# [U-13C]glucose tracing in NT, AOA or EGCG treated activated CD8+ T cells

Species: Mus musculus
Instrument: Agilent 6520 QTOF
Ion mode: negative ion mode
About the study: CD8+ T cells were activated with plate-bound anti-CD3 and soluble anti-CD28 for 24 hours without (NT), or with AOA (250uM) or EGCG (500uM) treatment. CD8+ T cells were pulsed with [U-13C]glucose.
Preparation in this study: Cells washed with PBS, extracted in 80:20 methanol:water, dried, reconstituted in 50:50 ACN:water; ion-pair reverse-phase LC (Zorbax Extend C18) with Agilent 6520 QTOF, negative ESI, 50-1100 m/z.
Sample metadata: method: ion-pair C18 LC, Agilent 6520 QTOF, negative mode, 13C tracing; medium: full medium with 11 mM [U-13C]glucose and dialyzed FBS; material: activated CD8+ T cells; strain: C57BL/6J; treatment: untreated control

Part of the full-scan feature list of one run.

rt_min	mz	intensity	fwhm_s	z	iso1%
3.75	219.068	3.7e3	5	-	-
3.75	249.064	3.2e3	4	-	-
3.75	305.012	1.9e3	2	-	-
3.75	287.004	1.7e3	2	-	-
3.75	451.016	1.7e3	19	-	-
3.75	401.014	1.7e3	2	-	-
3.75	188.051	1.5e3	2	-	-
3.75	489.018	1.4e3	12	-	-
3.75	182.997	1.3e3	5	-	-
3.75	527.028	1.3e3	2	-	-
3.75	541.026	1.3e3	8	-	-
3.75	523.018	1.3e3	12	-	-
3.75	250.071	1.3e3	2	-	-
3.75	547.018	1.2e3	6	-	-
3.76	175.024	4.5e3	11	-	-
3.76	437.015	1.9e3	8	-	-
3.76	245.041	1.9e3	2	-	-
3.76	445.018	1.9e3	17	-	-
3.76	407.014	1.7e3	5	-	-
3.76	225.000	1.7e3	2	-	-
3.76	435.011	1.7e3	20	-	-
3.76	429.015	1.5e3	17	-	-
3.76	527.020	1.5e3	12	-	-
3.76	471.018	1.4e3	7	-	-
3.76	549.019	1.3e3	7	-	-
3.76	239.002	1.2e3	4	-	-
3.76	161.045	3.0e3	17	-	-
3.76	343.007	2.0e3	13	-	-
3.76	283.009	1.8e3	24	-	-
3.76	261.079	1.8e3	3	-	-
3.76	289.008	1.8e3	8	-	-
3.76	281.013	1.7e3	5	-	-
3.76	411.012	1.6e3	6	-	-
3.76	501.019	1.6e3	11	-	-
3.76	188.054	1.5e3	7	-	-
3.76	493.017	1.5e3	6	-	-
3.76	519.018	1.4e3	4	-	-
3.76	211.004	1.4e3	2	-	-
3.76	251.075	1.3e3	6	-	-
3.76	523.023	1.3e3	3	-	-
3.77	203.039	2.3e3	6	-	-
3.77	325.003	2.0e3	8	-	-
3.77	339.008	1.9e3	11	-	-
3.77	439.015	1.8e3	16	-	-
3.77	449.146	1.8e3	17	-	-
3.77	441.018	1.7e3	5	1	34
3.77	303.010	1.7e3	2	-	-
3.77	389.012	1.7e3	9	-	-
3.77	403.011	1.7e3	1	-	-
3.77	353.010	1.6e3	10	-	-
3.77	229.000	1.6e3	6	-	-
3.77	131.036	1.5e3	3	-	-
3.77	581.017	1.2e3	4	-	-
3.77	165.018	4.0e3	8	-	-
3.77	150.033	2.4e3	9	-	-
3.77	241.009	2.4e3	4	-	-
3.77	337.011	2.0e3	15	-	-
3.77	359.007	1.9e3	5	-	-
3.77	315.010	1.9e3	5	-	-
3.77	255.008	1.7e3	6	-	-
3.77	551.020	1.7e3	9	-	-
3.77	459.022	1.5e3	10	-	-
3.77	511.020	1.4e3	13	-	-
3.77	559.024	1.4e3	11	-	-
3.77	259.004	3.0e3	13	-	-
3.77	205.048	2.4e3	3	-	-
3.77	375.007	2.1e3	11	-	-
3.77	289.013	2.0e3	8	-	-
3.77	421.014	1.9e3	12	-	-
3.77	395.012	1.9e3	7	-	-
3.77	365.012	1.8e3	11	-	-
3.77	207.005	1.6e3	3	-	-
3.77	505.018	1.6e3	16	-	-
3.77	533.019	1.4e3	16	-	-
3.77	491.018	1.4e3	16	-	-
3.78	276.999	2.7e3	4	-	-
3.78	273.015	2.2e3	14	-	-
3.78	223.008	1.9e3	11	-	-
3.78	447.016	1.5e3	14	1	34
3.78	253.000	2.5e3	38	-	-
3.78	387.014	2.0e3	8	-	-
3.78	213.009	1.8e3	5	-	-
3.78	327.006	1.8e3	11	-	-
3.78	393.015	1.4e3	1	-	-
3.78	497.018	1.3e3	2	-	-
3.79	209.007	2.3e3	3	-	-
3.79	273.012	2.0e3	3	-	-
3.79	251.006	1.9e3	4	-	-
3.79	397.011	1.7e3	14	-	-
3.79	529.023	1.3e3	18	-	-
3.79	242.998	1.3e3	2	-	-
3.79	225.004	1.8e3	1	-	-
3.79	403.016	1.8e3	2	-	-
3.79	191.069	1.7e3	8	-	-
3.79	509.019	1.4e3	2	-	-
3.79	545.020	1.4e3	10	-	-
3.79	355.012	2.3e3	2	-	-
3.79	369.012	1.7e3	6	-	-
3.79	265.003	1.7e3	1	-	-
3.79	275.000	1.5e3	5	-	-
